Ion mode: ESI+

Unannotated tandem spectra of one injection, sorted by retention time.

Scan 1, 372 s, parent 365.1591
365.1577, int 100
347.1858, int 36
347.1480, int 56
329.1741, int 39
319.1532, int 41
301.1433, int 48
287.1273, int 33
273.1479, int 32
259.1322, int 32
241.1221, int 33
199.1113, int 32
171.1165, int 31
135.0801, int 32
107.0853, int 33

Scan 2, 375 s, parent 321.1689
321.1691, int 100
303.1585, int 78
303.1227, int 29
285.1482, int 37
275.1637, int 45
275.1278, int 26
261.1471, int 29
257.1528, int 47
243.1374, int 36
229.1217, int 28
215.1422, int 27
215.1068, int 33
173.0958, int 33
145.1008, int 27

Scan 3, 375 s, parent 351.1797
351.1773, int 100
333.1688, int 73
333.1322, int 44
315.1583, int 63
287.1636, int 59
287.1275, int 43
273.1480, int 49
255.1379, int 40
245.1157, int 44
227.1423, int 47
227.1065, int 42
213.0908, int 40
173.0960, int 42
159.1167, int 43

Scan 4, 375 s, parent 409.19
409.1842, int 100
391.1765, int 83
373.1625, int 68
363.1804, int 48
359.1482, int 60
345.1689, int 75
331.1535, int 59
327.1580, int 50
313.1412, int 56
271.1319, int 49
257.1165, int 49
243.1379, int 46
135.0801, int 46
107.0852, int 47

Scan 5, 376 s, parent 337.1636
337.1647, int 100
319.1535, int 79
305.1470, int 49
301.1427, int 58
291.1581, int 46
273.1483, int 53
259.1323, int 51
255.1376, int 42
245.1530, int 42
231.1372, int 49
199.1118, int 35
185.1318, int 35
157.1008, int 42
133.1011, int 37

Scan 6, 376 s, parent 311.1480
311.1476, int 38
293.1376, int 16
265.1426, int 100
261.1117, int 16
247.1320, int 17
233.1168, int 81
215.1063, int 24
205.1219, int 45
191.1062, int 19
187.1113, int 23
173.0958, int 15
121.0646, int 27
109.1010, int 15
83.0491, int 15

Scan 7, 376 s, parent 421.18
403.1760, int 100
385.1614, int 69
375.1823, int 61
357.1692, int 84
343.1534, int 53
339.1580, int 58
325.1427, int 63
283.1317, int 56
269.1528, int 67
215.1073, int 55
119.0852, int 54
107.0854, int 66
105.0697, int 55
95.0489, int 57

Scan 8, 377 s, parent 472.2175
454.1983, int 39
447.3452, int 44
437.1811, int 100
423.1660, int 54
419.1655, int 68
405.1542, int 84
391.1769, int 57
387.1426, int 60
377.1602, int 65
359.1483, int 64
331.1541, int 43
317.1380, int 43
299.1268, int 37
165.0905, int 37

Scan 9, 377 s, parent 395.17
395.1690, int 100
377.1599, int 73
363.1418, int 42
359.1469, int 47
349.1645, int 42
331.1540, int 63
317.1375, int 58
313.1425, int 42
299.1273, int 56
285.1478, int 46
271.1323, int 49
257.1164, int 43
229.1223, int 44
157.1007, int 40

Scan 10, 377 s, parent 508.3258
508.3279, int 100
490.3152, int 50
472.3054, int 14
434.3259, int 9
416.3142, int 4
151.0755, int 2
119.0854, int 2
110.0963, int 49
109.0646, int 3
105.0696, int 2
95.0854, int 2
93.0696, int 4
81.0699, int 3
81.0335, int 2

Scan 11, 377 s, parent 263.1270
263.1276, int 71
245.1160, int 26
235.1322, int 24
217.1220, int 100
203.1056, int 31
203.0688, int 28
199.1108, int 21
189.1269, int 32
175.1114, int 34
157.1010, int 25
151.0751, int 51
135.0803, int 26
121.0646, int 27
105.0697, int 26

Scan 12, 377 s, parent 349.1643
349.1646, int 100
331.1903, int 30
331.1535, int 59
313.1425, int 42
303.1583, int 41
285.1480, int 45
271.1327, int 32
257.1534, int 31
243.1376, int 38
225.1270, int 26
215.1064, int 26
173.0959, int 25
171.1167, int 28
145.1007, int 25

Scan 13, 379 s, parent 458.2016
423.1570, int 90
409.1458, int 80
405.1982, int 51
395.1689, int 55
391.1341, int 70
387.1832, int 52
377.1603, int 57
373.1667, int 54
363.1433, int 100
345.1343, int 50
317.1380, int 57
303.1212, int 49
285.1112, int 59
257.1172, int 59

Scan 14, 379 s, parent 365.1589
365.1575, int 100
347.1852, int 46
347.1481, int 60
329.1743, int 42
329.1371, int 39
301.1428, int 48
287.1270, int 38
259.1329, int 37
241.1221, int 38
199.1115, int 39
171.1164, int 37
135.0803, int 44
109.0648, int 38
107.0854, int 43

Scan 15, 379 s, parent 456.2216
421.1924, int 100
421.1445, int 67
407.1790, int 45
403.1741, int 82
389.1636, int 66
375.1805, int 85
375.1416, int 56
361.1635, int 56
361.1275, int 50
357.1692, int 59
343.1533, int 78
315.1583, int 58
301.1364, int 45
269.1167, int 45

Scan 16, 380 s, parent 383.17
383.1668, int 97
365.1582, int 82
333.1329, int 68
319.1534, int 100
305.1374, int 74
301.1425, int 64
287.1270, int 80
273.1117, int 63
259.1321, int 75
245.1159, int 63
175.1119, int 62
157.1010, int 68
119.0852, int 64
107.0853, int 62

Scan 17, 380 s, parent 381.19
381.1890, int 64
363.1817, int 66
363.1382, int 63
345.1693, int 61
303.1218, int 63
280.1614, int 100
252.1670, int 73
243.1377, int 78
243.1010, int 64
229.1216, int 68
215.1064, int 63
205.1218, int 87
173.0957, int 66
157.1009, int 64

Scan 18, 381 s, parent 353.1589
353.1580, int 99
335.1483, int 87
317.1376, int 59
293.1382, int 63
289.1430, int 78
275.1273, int 100
257.1169, int 63
247.1324, int 69
243.1375, int 57
229.1216, int 93
215.1060, int 69
187.1113, int 66
173.0961, int 63
159.1167, int 63

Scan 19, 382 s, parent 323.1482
323.1471, int 100
305.1740, int 60
305.1377, int 68
287.1634, int 38
287.1271, int 36
277.1429, int 43
263.1274, int 42
259.1322, int 52
245.1163, int 49
231.1371, int 38
217.1217, int 52
203.1060, int 51
175.1114, int 39
111.0802, int 79

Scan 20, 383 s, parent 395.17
395.1683, int 100
377.1589, int 56
359.1469, int 38
331.1528, int 46
317.1377, int 41
313.1424, int 42
285.1478, int 35
271.1326, int 49
253.1217, int 34
243.1376, int 37
229.1217, int 39
215.1062, int 35
173.0960, int 33
119.0855, int 36

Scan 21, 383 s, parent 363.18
363.1814, int 100
345.1697, int 57
327.1583, int 37
317.1740, int 31
315.0634, int 31
299.1633, int 44
285.1479, int 28
271.1665, int 25
243.1372, int 23
229.1221, int 22
171.1167, int 24
144.0653, int 23
135.0803, int 21
112.0391, int 21

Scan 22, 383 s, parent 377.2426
377.2440, int 100
359.2327, int 46
359.1858, int 9
359.1481, int 12
331.1531, int 8
327.2061, int 13
317.1397, int 8
313.1788, int 7
313.1432, int 8
299.1274, int 7
285.1486, int 8
267.1377, int 8
119.0853, int 7
109.0645, int 8

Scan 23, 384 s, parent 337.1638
337.1647, int 100
319.1532, int 90
301.1425, int 48
291.1582, int 54
273.1480, int 69
259.1326, int 58
231.1376, int 47
217.1219, int 35
213.1268, int 37
203.1067, int 36
199.1113, int 36
189.0906, int 35
173.0960, int 40
171.1162, int 34

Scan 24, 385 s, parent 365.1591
365.1573, int 100
347.1853, int 55
347.1477, int 58
329.1740, int 37
329.1366, int 33
319.1535, int 41
305.1378, int 33
301.1427, int 51
287.1271, int 49
259.1319, int 38
199.1113, int 32
173.0958, int 34
171.1165, int 34
135.0801, int 36

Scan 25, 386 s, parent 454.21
437.1804, int 58
436.2700, int 78
419.1625, int 100
418.2574, int 70
405.1520, int 63
401.2039, int 55
401.1515, int 59
391.1728, int 53
377.1595, int 44
373.1625, int 65
359.1477, int 64
341.1382, int 44
313.1423, int 53
232.8583, int 83

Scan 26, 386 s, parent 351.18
351.1796, int 98
333.1692, int 100
333.1322, int 58
315.1583, int 75
305.1739, int 52
305.1376, int 51
287.1635, int 66
273.1476, int 52
173.0957, int 50
157.1010, int 50
151.0388, int 52
149.0957, int 62
145.1007, int 49
119.0853, int 52

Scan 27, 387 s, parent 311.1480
311.1480, int 41
293.1382, int 26
265.1428, int 98
247.1323, int 28
233.1169, int 100
219.1004, int 26
215.1066, int 37
205.1220, int 58
191.1064, int 36
187.1113, int 35
173.0959, int 29
159.1165, int 26
109.1010, int 24
83.0491, int 24

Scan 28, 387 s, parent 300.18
283.1531, int 100
265.1428, int 42
247.1322, int 10
225.1117, int 23
223.1326, int 35
207.1014, int 11
205.1220, int 11
181.1218, int 10
181.0856, int 23
155.1064, int 53
113.0958, int 15
113.0595, int 9
107.0854, int 9
97.0646, int 7

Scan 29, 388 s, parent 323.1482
323.1466, int 100
305.1736, int 50
305.1372, int 62
287.1633, int 52
277.1428, int 38
259.1324, int 44
245.1170, int 51
231.1372, int 42
217.1219, int 58
203.1061, int 53
199.1116, int 37
171.1164, int 36
161.0956, int 36
157.1011, int 36

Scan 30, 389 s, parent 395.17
395.1667, int 100
377.1564, int 61
359.1476, int 39
331.1528, int 53
317.1376, int 40
299.1267, int 53
289.1426, int 39
285.1475, int 39
271.1323, int 42
243.1011, int 36
229.1216, int 36
215.1066, int 39
173.0956, int 40
107.0852, int 37

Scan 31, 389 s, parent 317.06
302.0411, int 100
230.1855, int 30
229.1816, int 8
215.1619, int 15
214.1590, int 5

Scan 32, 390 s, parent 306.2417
306.2416, int 100
264.2316, int 6
246.2210, int 5
170.1172, int 8
163.1478, int 14
135.1165, int 5
123.1165, int 6
121.1009, int 5
109.1010, int 12
107.0853, int 7
102.0547, int 7
95.0853, int 13
93.0697, int 4
81.0699, int 8

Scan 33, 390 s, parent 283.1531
283.1535, int 38
265.1428, int 68
247.1324, int 28
225.1117, int 43
223.1326, int 90
207.1010, int 31
205.1220, int 46
181.1217, int 39
181.0856, int 100
163.1115, int 32
155.1064, int 43
125.0959, int 47
113.0595, int 54
107.0854, int 51

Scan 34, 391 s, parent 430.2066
412.1433, int 45
395.1706, int 100
381.1553, int 81
377.1584, int 64
367.1775, int 42
363.1429, int 100
349.1640, int 61
335.1483, int 80
317.1378, int 68
303.1221, int 68
289.1424, int 49
275.1276, int 51
257.1174, int 46
191.0700, int 51

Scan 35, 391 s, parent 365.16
365.1570, int 100
347.1848, int 48
347.1481, int 57
329.1743, int 45
319.1535, int 37
305.1381, int 36
301.1428, int 43
287.1273, int 46
259.1322, int 39
245.1164, int 36
241.1220, int 36
227.1068, int 38
171.1166, int 35
135.0803, int 39

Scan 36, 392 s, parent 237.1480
237.1480, int 100
219.1375, int 10
181.0855, int 15
177.1270, int 9
177.0908, int 5
163.0750, int 10
163.0387, int 7
159.1165, int 25
149.0959, int 4
137.0595, int 6
135.0801, int 7
131.0853, int 5
121.0645, int 6
109.0646, int 5

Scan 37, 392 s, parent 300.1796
283.1531, int 100
265.1427, int 41
247.1321, int 9
225.1117, int 19
223.1326, int 35
219.1377, int 7
207.1013, int 10
205.1217, int 11
181.1216, int 8
181.0856, int 20
155.1062, int 13
113.0594, int 8
107.0853, int 9
85.0283, int 11

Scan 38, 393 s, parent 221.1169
221.1164, int 31
203.1062, int 51
189.0542, int 7
175.1115, int 12
165.0544, int 51
163.0751, int 14
161.0958, int 100
161.0598, int 8
137.0958, int 24
133.1008, int 12
119.0853, int 8
105.0696, int 7
85.0283, int 32
83.0491, int 13

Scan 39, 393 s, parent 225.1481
225.1479, int 16
207.1376, int 35
179.1426, int 9
165.0908, int 4
161.1322, int 12
149.0959, int 7
121.1010, int 100
119.0854, int 4
109.1010, int 5
105.0698, int 4

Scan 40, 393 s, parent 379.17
379.1740, int 100
361.1647, int 59
343.1531, int 36
333.1689, int 33
315.1580, int 59
301.1429, int 41
283.1321, int 31
255.1373, int 38
241.1216, int 30
171.1166, int 32
157.1008, int 33
145.1012, int 30
119.0853, int 31
109.0646, int 29

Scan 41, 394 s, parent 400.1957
383.1689, int 44
365.1584, int 100
351.1433, int 65
347.1852, int 37
347.1479, int 50
337.1637, int 40
333.1323, int 55
319.1532, int 53
305.1370, int 61
301.1426, int 37
287.1270, int 44
273.1115, int 32
259.1323, int 46
245.1172, int 33

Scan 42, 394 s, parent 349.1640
349.1635, int 100
331.1896, int 34
331.1530, int 77
313.1789, int 24
313.1423, int 29
303.1583, int 38
285.1480, int 44
271.1326, int 32
257.1527, int 33
243.1365, int 30
229.1214, int 29
225.1281, int 25
173.0957, int 24
157.1009, int 25

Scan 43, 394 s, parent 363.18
363.1808, int 100
345.1694, int 50
327.1584, int 33
317.1743, int 21
299.1632, int 36
285.1483, int 24
257.1534, int 20
239.1434, int 19
229.1207, int 19
225.1270, int 20
173.0957, int 20
171.1166, int 21
157.1007, int 22
81.0700, int 20

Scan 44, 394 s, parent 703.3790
703.3797, int 100
615.3645, int 18
248.1274, int 8
220.1329, int 32
202.1228, int 3
191.1296, int 4
190.1223, int 34
148.0753, int 2

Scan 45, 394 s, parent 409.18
391.1733, int 96
373.1643, int 70
345.1705, int 88
331.1544, int 68
313.1430, int 76
299.1284, int 77
285.1486, int 100
271.1326, int 82
225.1283, int 68
173.0959, int 78
157.1009, int 82
135.0802, int 73
119.0853, int 71
107.0853, int 84

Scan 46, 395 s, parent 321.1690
321.1692, int 100
303.1584, int 60
285.1477, int 37
275.1634, int 34
257.1529, int 41
243.1373, int 35
215.1066, int 30
161.0959, int 42
157.1010, int 24
145.1011, int 32
143.0853, int 34
119.0853, int 26
107.0853, int 24
105.0697, int 24

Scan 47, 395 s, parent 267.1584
249.1480, int 42
209.1168, int 93
207.1375, int 42
191.1062, int 51
189.1270, int 39
173.0958, int 49
165.0544, int 40
147.0801, int 29
145.1009, int 35
121.1009, int 32
119.0853, int 27
111.0438, int 100
109.1010, int 55
93.0697, int 33

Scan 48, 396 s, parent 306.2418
306.2418, int 100
264.2316, int 5
181.1583, int 4
170.1172, int 7
163.1478, int 13
135.1165, int 5
123.1166, int 6
121.1010, int 4
109.1010, int 11
107.0853, int 7
102.0547, int 7
95.0854, int 11
93.0698, int 5
81.0698, int 7

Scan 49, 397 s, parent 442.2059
425.1801, int 55
407.2082, int 46
407.1644, int 98
393.1540, int 100
389.1556, int 63
379.1754, int 53
375.1431, int 89
365.1588, int 48
361.1636, int 61
347.1484, int 86
333.1323, int 44
329.1375, int 58
301.1421, int 51
287.1270, int 50

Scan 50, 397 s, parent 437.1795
437.1780, int 100
419.1613, int 30
281.1505, int 28
271.1328, int 26
189.0907, int 25
173.0949, int 29
147.0802, int 24
133.1007, int 25
123.0803, int 27
119.0850, int 30
109.0645, int 28
107.0853, int 27
105.0699, int 27
93.0697, int 29

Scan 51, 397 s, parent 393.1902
393.1905, int 100
375.1822, int 75
357.1692, int 53
347.1847, int 45
329.1748, int 50
315.1541, int 43
315.1259, int 42
311.1632, int 45
297.1479, int 47
269.1524, int 48
255.1374, int 44
213.1271, int 44
157.1009, int 47
145.1011, int 43

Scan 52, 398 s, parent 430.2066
395.1688, int 89
381.1557, int 91
363.1432, int 100
349.1642, int 54
349.1272, int 50
345.1319, int 57
335.1481, int 91
331.1524, int 48
321.1322, int 60
317.1378, int 68
303.1211, int 63
275.1269, int 52
261.1122, int 50
229.1219, int 49

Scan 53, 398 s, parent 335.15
335.1470, int 100
317.1741, int 46
317.1376, int 41
299.1632, int 28
289.1425, int 33
271.1685, int 30
271.1325, int 28
257.1162, int 26
243.1373, int 26
229.1214, int 27
215.1065, int 27
187.1112, int 28
131.1177, int 28
114.0912, int 28

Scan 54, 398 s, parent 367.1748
367.1739, int 91
349.1633, int 100
331.1525, int 73
321.1686, int 62
317.1380, int 59
303.1578, int 70
289.1422, int 67
285.1478, int 57
271.1321, int 71
243.1378, int 73
229.1212, int 62
157.1011, int 60
145.1009, int 57
119.0853, int 55

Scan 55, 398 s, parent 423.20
405.1957, int 86
405.1531, int 67
387.1817, int 76
359.1831, int 68
331.0433, int 100
327.1589, int 76
187.1115, int 73
161.0959, int 67
145.1011, int 66
135.0799, int 77
133.1010, int 67
123.0803, int 78
119.0851, int 82
107.0853, int 73

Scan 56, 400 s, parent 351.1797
351.1805, int 100
333.1689, int 91
319.1175, int 39
315.1579, int 62
287.1636, int 70
273.1481, int 53
273.1124, int 39
245.1534, int 40
245.1161, int 42
199.1115, int 39
173.0959, int 39
171.1166, int 42
159.1165, int 40
157.1006, int 43

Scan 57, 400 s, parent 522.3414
522.3437, int 100
504.3321, int 40
486.3202, int 12
448.3422, int 10
447.3489, int 3
430.3330, int 4
177.0912, int 3
121.0646, int 3
119.0856, int 3
110.0963, int 53
109.0647, int 4
107.0856, int 3
93.0696, int 5
81.0700, int 3

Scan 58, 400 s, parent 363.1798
363.1797, int 100
345.1693, int 70
345.1318, int 23
327.1581, int 43
317.1738, int 33
303.1590, int 38
299.1635, int 45
285.1480, int 39
257.1531, int 32
239.1432, int 23
225.1274, int 26
173.0955, int 24
171.1166, int 24
157.1011, int 27

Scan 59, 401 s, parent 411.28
393.2767, int 100
393.1977, int 37
376.1842, int 45
315.1225, int 37
273.1131, int 38
245.1164, int 45
191.1063, int 37
149.0964, int 39
145.1012, int 40
121.1012, int 38
119.0855, int 37
109.0647, int 38
107.0853, int 37
81.0700, int 43

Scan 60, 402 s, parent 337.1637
337.1629, int 100
319.1531, int 61
301.1423, int 40
291.1584, int 37
277.1430, int 30
273.1484, int 53
259.1325, int 55
245.1530, int 33
231.1378, int 37
217.1219, int 30
199.1113, int 29
189.0904, int 30
171.1166, int 35
159.1165, int 31

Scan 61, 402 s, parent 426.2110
409.1889, int 7
408.2296, int 100
391.1751, int 10
377.1613, int 6
373.1636, int 6
363.1800, int 5
359.1486, int 5
345.1693, int 7
331.1538, int 5
313.1429, int 5
285.1478, int 4
119.0856, int 4

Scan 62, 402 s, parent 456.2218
447.3465, int 35
421.1864, int 100
407.1743, int 51
403.1731, int 61
393.1957, int 38
389.1592, int 58
375.1817, int 45
371.1477, int 40
361.1646, int 50
343.1535, int 57
329.1380, int 42
301.1427, int 38
297.1473, int 36
287.1270, int 36

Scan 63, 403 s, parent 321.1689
321.1686, int 100
303.1581, int 73
289.1524, int 25
285.1479, int 30
275.1636, int 39
261.1472, int 27
257.1530, int 42
243.1373, int 32
215.1425, int 27
215.1068, int 28
201.0906, int 32
187.1113, int 26
173.0958, int 27
145.1010, int 25

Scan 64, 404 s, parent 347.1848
347.1848, int 100
329.1742, int 67
329.1376, int 29
311.1633, int 48
301.1794, int 30
283.1684, int 41
269.1542, int 35
241.1584, int 27
241.1217, int 28
227.1064, int 26
201.1268, int 32
171.1165, int 25
119.0853, int 24
107.0854, int 25

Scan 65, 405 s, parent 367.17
349.1640, int 100
331.1533, int 62
317.1385, int 51
303.1586, int 62
289.1429, int 70
285.1479, int 55
275.1277, int 52
271.1324, int 65
257.1535, int 55
243.1376, int 73
229.1218, int 73
215.1063, int 55
173.0960, int 56
119.0852, int 53

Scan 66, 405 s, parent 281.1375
281.1377, int 91
263.1275, int 69
249.1112, int 58
235.1324, int 64
231.1013, int 59
221.1163, int 94
207.1010, int 47
203.1063, int 100
189.0905, int 78
175.1115, int 58
161.0958, int 75
147.0802, int 46
133.1009, int 58
119.0855, int 52

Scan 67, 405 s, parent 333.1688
333.1685, int 100
315.1582, int 48
297.1477, int 21
287.1634, int 38
273.1480, int 20
269.1530, int 31
255.1382, int 22
252.0942, int 31
241.1224, int 20
227.1422, int 20
171.1167, int 20
159.1165, int 20
157.1006, int 22
107.0854, int 21

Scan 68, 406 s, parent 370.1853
353.1583, int 80
338.1593, int 89
335.1847, int 57
335.1477, int 100
321.1690, int 37
321.1322, int 67
317.1736, int 48
317.1374, int 40
307.1529, int 64
303.1216, int 39
293.1375, int 46
289.1423, int 46
275.1269, int 53
264.1228, int 58

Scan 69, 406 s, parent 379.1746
379.1729, int 100
361.1628, int 54
343.1532, int 34
333.1685, int 37
319.1534, int 39
315.1581, int 48
301.1420, int 45
283.1323, int 34
273.1479, int 27
255.1377, int 43
241.1216, int 38
199.1111, int 28
173.0958, int 26
119.0852, int 29

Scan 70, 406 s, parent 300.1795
283.1530, int 100
265.1427, int 50
247.1325, int 8
225.1117, int 18
223.1325, int 37
219.1376, int 6
207.1011, int 8
205.1220, int 9
181.1218, int 11
181.0856, int 22
165.0907, int 6
123.0801, int 7
113.0594, int 10
107.0853, int 11

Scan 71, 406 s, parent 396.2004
396.2057, int 44
379.1745, int 74
361.2013, int 26
361.1638, int 100
347.1485, int 41
343.1532, int 40
333.1689, int 41
329.1374, int 28
319.1532, int 63
315.1579, int 60
301.1425, int 41
283.1320, int 29
255.1372, int 29
241.1219, int 26

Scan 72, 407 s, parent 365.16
365.1571, int 100
347.1848, int 61
347.1476, int 48
329.1739, int 39
319.1533, int 35
301.1791, int 37
301.1428, int 33
287.1635, int 31
287.1273, int 43
283.1684, int 32
259.1324, int 32
213.1268, int 31
199.1110, int 34
157.1008, int 31

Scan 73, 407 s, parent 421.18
403.1687, int 100
389.1591, int 47
385.1602, int 50
343.1541, int 60
325.1424, int 46
283.1319, int 49
241.1222, int 46
171.1168, int 48
161.0965, int 53
119.0854, int 56
109.0645, int 46
107.0855, int 45
105.0697, int 49
93.0697, int 47

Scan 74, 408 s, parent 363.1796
363.1796, int 100
345.1693, int 62
327.1582, int 36
317.1732, int 24
299.1632, int 41
285.1479, int 33
271.1686, int 28
257.1527, int 24
225.1265, int 22
173.0962, int 24
171.1166, int 23
157.1011, int 26
133.1008, int 22
119.0854, int 25

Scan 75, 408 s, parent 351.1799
351.1793, int 100
333.1686, int 86
315.1576, int 62
305.1735, int 41
287.1633, int 77
273.1474, int 53
259.1327, int 49
203.1062, int 43
199.1114, int 44
171.1165, int 48
159.1167, int 51
157.1009, int 41
145.1011, int 41
119.0852, int 43

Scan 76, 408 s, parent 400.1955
383.1691, int 53
365.1963, int 50
365.1581, int 100
351.1431, int 95
347.1476, int 57
337.1639, int 60
333.1323, int 87
319.1533, int 70
305.1377, int 79
291.1218, int 48
287.1270, int 63
273.1115, int 49
259.1321, int 55
204.1745, int 88

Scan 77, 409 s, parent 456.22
447.3461, int 42
421.1867, int 100
407.1774, int 59
403.1710, int 50
393.1971, int 39
389.1591, int 64
375.1811, int 49
371.1485, int 41
361.1665, int 57
361.1259, int 44
343.1538, int 59
329.2346, int 57
329.1375, int 56
315.1586, int 42

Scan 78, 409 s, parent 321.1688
321.1689, int 100
303.1584, int 77
285.1480, int 46
275.1634, int 31
261.1476, int 38
257.1532, int 38
243.1372, int 39
215.1066, int 29
201.1270, int 29
173.1323, int 25
173.0958, int 27
159.1167, int 27
137.0959, int 25
123.0803, int 40

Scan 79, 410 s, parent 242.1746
242.1713, int 7
224.1644, int 7
206.1536, int 7
181.1219, int 100
163.1114, int 22
153.1271, int 5
145.1009, int 13
135.1165, int 16
135.0800, int 6
125.0595, int 11
111.0438, int 53
109.0647, int 6
107.0853, int 9
95.0854, int 7

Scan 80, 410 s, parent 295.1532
295.1537, int 100
277.1436, int 92
263.1285, int 42
259.1321, int 76
249.1477, int 48
235.1319, int 49
231.1375, int 100
217.1220, int 62
191.1062, int 47
189.1268, int 51
175.1115, int 58
175.0752, int 40
121.1010, int 81
111.0438, int 42

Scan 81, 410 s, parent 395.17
395.1662, int 100
377.1540, int 48
363.2641, int 61
363.1431, int 48
359.1839, int 35
331.1534, int 46
317.1378, int 50
299.1273, int 48
271.1323, int 49
229.1213, int 44
215.1066, int 36
135.0801, int 39
119.0853, int 37
107.0853, int 34

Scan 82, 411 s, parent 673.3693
673.3690, int 100
585.3522, int 29
234.1121, int 3
206.1173, int 17
177.1146, int 12
176.1067, int 54
135.0678, int 3

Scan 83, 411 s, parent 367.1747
349.1634, int 100
335.1485, int 81
331.1895, int 65
331.1524, int 83
321.1678, int 63
317.1377, int 73
303.1579, int 80
289.1430, int 88
271.1320, int 78
243.1376, int 78
229.1216, int 87
215.1061, int 64
145.1004, int 62
109.0646, int 67

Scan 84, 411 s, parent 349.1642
349.1636, int 100
331.1898, int 33
331.1532, int 61
317.1436, int 30
313.1788, int 27
303.1585, int 34
289.1427, int 29
285.1489, int 33
285.1206, int 39
271.1321, int 34
257.1534, int 30
257.1257, int 29
243.1368, int 26
157.1009, int 30

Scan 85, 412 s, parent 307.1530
307.1528, int 100
289.1790, int 54
289.1429, int 54
275.1310, int 30
271.1689, int 36
261.1480, int 35
247.1322, int 41
243.1372, int 33
229.1220, int 43
201.1270, int 33
187.1113, int 38
159.1165, int 32
151.0751, int 44
111.0439, int 43

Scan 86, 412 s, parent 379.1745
379.1737, int 100
361.1637, int 54
343.1533, int 35
333.1692, int 32
329.1376, int 31
319.1535, int 27
315.1583, int 43
301.1426, int 42
273.1477, int 29
255.1376, int 40
241.1232, int 28
199.1118, int 27
173.0956, int 26
161.0959, int 27

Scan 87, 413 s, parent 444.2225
409.1908, int 100
395.1747, int 93
395.1222, int 56
391.1731, int 63
377.1600, int 87
363.1819, int 60
359.1480, int 60
349.1621, int 70
349.1326, int 64
335.1476, int 60
331.1536, int 89
303.1220, int 53
289.1418, int 53
95.0490, int 55

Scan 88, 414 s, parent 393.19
393.1906, int 100
375.1804, int 61
357.1683, int 34
329.1744, int 41
315.1583, int 47
311.1632, int 36
297.1477, int 35
269.1530, int 33
255.1369, int 34
227.1065, int 33
157.1009, int 35
145.1011, int 35
119.0853, int 37
109.0647, int 35

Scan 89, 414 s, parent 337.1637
337.1622, int 60
320.1555, int 28
319.1530, int 85
302.1468, int 29
301.1426, int 43
291.1580, int 32
273.1479, int 42
259.1321, int 100
245.1531, int 25
231.1373, int 39
213.1269, int 34
171.1162, int 25
145.1008, int 26
107.0855, int 26

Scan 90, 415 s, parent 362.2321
362.2317, int 100
344.2217, int 49
313.1287, int 22
235.0959, int 21
206.1536, int 24
178.1222, int 38
161.0958, int 23
149.0959, int 21
147.0802, int 22
136.1119, int 39
121.1009, int 21
119.0854, int 24
107.0854, int 26
93.0698, int 39

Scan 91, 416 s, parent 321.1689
321.1689, int 100
303.1582, int 71
285.1478, int 39
275.1635, int 36
261.1473, int 30
257.1532, int 40
243.1374, int 36
215.1065, int 35
201.0904, int 26
187.1114, int 28
173.0958, int 28
145.1010, int 31
139.0752, int 31
109.0646, int 31
